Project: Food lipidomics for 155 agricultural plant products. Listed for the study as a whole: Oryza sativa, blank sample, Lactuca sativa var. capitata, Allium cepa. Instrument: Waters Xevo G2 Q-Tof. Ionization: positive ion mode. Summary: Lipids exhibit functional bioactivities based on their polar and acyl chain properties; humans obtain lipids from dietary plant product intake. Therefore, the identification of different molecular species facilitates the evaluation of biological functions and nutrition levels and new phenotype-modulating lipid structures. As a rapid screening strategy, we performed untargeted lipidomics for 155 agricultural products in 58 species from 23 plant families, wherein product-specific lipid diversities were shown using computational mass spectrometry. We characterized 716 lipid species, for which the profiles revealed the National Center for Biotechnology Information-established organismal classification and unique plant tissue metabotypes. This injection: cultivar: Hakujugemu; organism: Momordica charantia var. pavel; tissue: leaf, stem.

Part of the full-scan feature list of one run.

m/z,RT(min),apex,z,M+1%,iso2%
1465.977,6.81,1.1e3,-,-,-
871.701,6.81,1.0e3,1,32,-
711.479,6.81,5.0e2,-,-,-
691.509,6.81,4.1e2,-,-,-
1421.933,6.81,4.0e2,-,-,-
188.958,6.81,9.4e2,-,-,-
758.556,6.81,7.6e2,-,-,-
894.561,6.81,7.5e2,-,-,-
554.440,6.81,6.9e2,-,-,-
851.700,6.81,6.4e2,-,-,-
855.522,6.81,5.1e2,-,-,-
716.517,6.81,5.0e2,-,-,-
1467.922,6.81,4.5e2,-,-,-
457.352,6.81,4.5e2,-,-,-
847.681,6.81,3.9e2,-,-,-
750.633,6.82,1.2e3,-,-,-
891.703,6.82,1.2e3,1,65,27
882.708,6.82,7.5e2,-,-,-
552.438,6.82,5.6e2,-,-,-
889.758,6.82,5.0e2,-,-,-
715.505,6.82,5.0e2,-,-,-
842.593,6.82,4.6e2,-,-,-
782.556,6.82,3.5e2,-,-,-
395.379,6.82,3.3e2,-,-,-
884.718,6.82,8.1e2,1,75,-
392.289,6.82,7.5e2,-,-,-
766.634,6.82,6.1e2,-,-,-
870.715,6.82,5.1e2,-,-,-
928.799,6.82,5.0e2,-,-,-
904.727,6.82,4.4e2,1,89,-
890.710,6.82,4.4e2,-,-,-
1057.784,6.82,4.3e2,-,-,-
1439.973,6.83,8.6e2,1,24,-
846.672,6.83,6.4e2,-,-,-
741.703,6.83,5.4e2,-,-,-
931.536,6.83,4.0e2,-,-,-
670.627,6.83,3.9e2,-,-,-
845.686,6.83,3.8e2,-,-,-
858.539,6.83,3.5e2,-,-,-
199.175,6.83,3.4e2,-,-,-
